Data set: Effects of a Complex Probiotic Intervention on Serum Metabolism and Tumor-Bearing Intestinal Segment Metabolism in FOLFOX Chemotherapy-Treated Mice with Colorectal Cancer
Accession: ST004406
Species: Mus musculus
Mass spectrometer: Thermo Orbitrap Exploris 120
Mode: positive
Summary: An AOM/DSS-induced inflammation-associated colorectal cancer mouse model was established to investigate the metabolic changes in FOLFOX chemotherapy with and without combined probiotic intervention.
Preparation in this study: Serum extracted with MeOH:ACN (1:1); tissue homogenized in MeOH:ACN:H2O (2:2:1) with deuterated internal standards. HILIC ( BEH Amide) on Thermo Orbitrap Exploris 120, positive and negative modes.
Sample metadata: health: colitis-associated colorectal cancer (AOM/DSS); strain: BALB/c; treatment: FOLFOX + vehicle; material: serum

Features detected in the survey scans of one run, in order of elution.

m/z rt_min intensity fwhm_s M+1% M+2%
199.970 1.24 2.4e5 10 - -
714.028 1.24 2.2e5 16 - -
977.085 1.24 2.2e5 24 - -
346.038 1.24 2.2e5 13 - -
124.040 1.24 2.1e5 6 - -
173.085 1.24 1.5e5 48 - -
71.037 1.24 1.5e5 7 - -
554.557 1.24 1.4e5 13 - -
175.001 1.25 3.3e6 5 - -
1198.084 1.25 2.9e6 19 13 -
1190.096 1.25 2.7e6 19 18 -
1188.099 1.25 1.4e6 20 - -
210.134 1.25 6.7e5 13 - -
339.047 1.25 6.3e5 20 - -
847.607 1.25 4.8e5 7 - -
154.072 1.25 4.6e5 6 - -
871.628 1.25 4.5e5 7 57 -
1114.584 1.25 4.3e5 20 99 -
720.055 1.25 4.1e5 17 - -
341.044 1.25 4.1e5 17 - -
899.659 1.25 3.2e5 7 - -
919.627 1.25 2.7e5 5 - -
228.122 1.25 2.5e5 5 - -
368.078 1.25 2.4e5 12 - -
923.659 1.25 1.9e5 5 - -
86.071 1.25 1.8e5 5 - -
820.525 1.25 1.6e5 5 - -
601.072 1.25 1.6e5 4 - -
747.089 1.25 1.5e5 7 - -
848.557 1.25 1.4e5 3 - -
797.527 1.25 1.4e5 5 - -
94.040 1.25 1.4e5 7 - -
132.455 1.25 1.3e5 12 - -
159.028 1.26 2.6e6 7 6 -
823.067 1.26 9.9e5 19 - -
136.048 1.26 8.4e5 5 - -
295.066 1.26 7.5e5 5 - -
251.101 1.26 6.7e5 6 - -
845.592 1.26 5.6e5 7 43 -
152.022 1.26 4.7e5 5 - -
337.050 1.26 3.7e5 16 - -
110.035 1.26 3.4e5 7 - -
268.104 1.26 3.1e5 6 - -
177.000 1.26 3.0e5 4 - -
452.045 1.26 2.6e5 21 - -
194.070 1.26 1.9e5 15 - -
343.041 1.26 1.9e5 15 - -
136.038 1.26 1.8e5 6 - -
724.012 1.26 1.3e5 7 - -
102.128 1.27 2.4e6 36 - -
114.052 1.27 4.7e5 5 - -
456.405 1.27 4.0e5 11 33 -
88.064 1.27 3.8e5 9 - -
873.641 1.27 2.7e5 6 - -
161.059 1.27 2.6e5 10 - -
202.918 1.27 2.1e5 23 - -
137.039 1.28 3.3e6 7 5 -
182.103 1.28 2.9e6 8 9 -
181.053 1.28 1.4e6 7 - -
1193.093 1.28 8.2e5 21 - -
137.004 1.28 6.2e5 7 - -
137.059 1.28 5.4e5 7 - -
137.026 1.28 4.5e5 6 - -
114.076 1.28 4.2e5 6 - -
186.944 1.28 3.0e5 25 - -
1189.097 1.28 2.3e5 19 - -
553.558 1.28 2.1e5 12 - -
712.568 1.28 2.0e5 19 - -
868.082 1.28 1.7e5 17 - -
180.038 1.28 1.4e5 3 - -
158.060 1.28 1.2e5 5 - -
129.066 1.30 1.1e6 11 - -
119.035 1.30 3.9e5 7 - -
371.167 1.30 3.0e5 3 - -
223.071 1.30 2.7e5 5 - -
1110.591 1.30 2.5e5 15 - -
144.032 1.30 2.4e5 14 - -
163.042 1.30 1.8e5 5 - -
432.280 1.30 1.6e5 11 - -
536.165 1.30 1.3e5 13 - -
454.389 1.31 1.1e6 13 - -
684.203 1.31 4.4e5 60 - -
159.076 1.31 3.8e5 35 - -
84.081 1.31 3.7e5 21 - -
343.295 1.31 3.0e5 9 - -
307.108 1.31 1.5e5 5 - -
89.738 1.32 1.1e6 16 - -
100.039 1.32 9.0e5 9 - -
259.092 1.32 5.2e5 6 - -
258.108 1.32 4.0e5 5 - -
549.064 1.32 2.6e5 16 - -
104.107 1.32 2.1e5 26 - -
482.324 1.32 2.0e5 15 - -
758.221 1.32 1.2e5 8 - -
445.054 1.33 4.5e5 21 - -
1116.583 1.33 3.4e5 31 - -
711.151 1.33 1.9e5 9 - -
311.548 1.33 1.7e5 13 - -
193.061 1.33 1.3e5 5 - -
263.102 1.33 1.0e5 3 - -
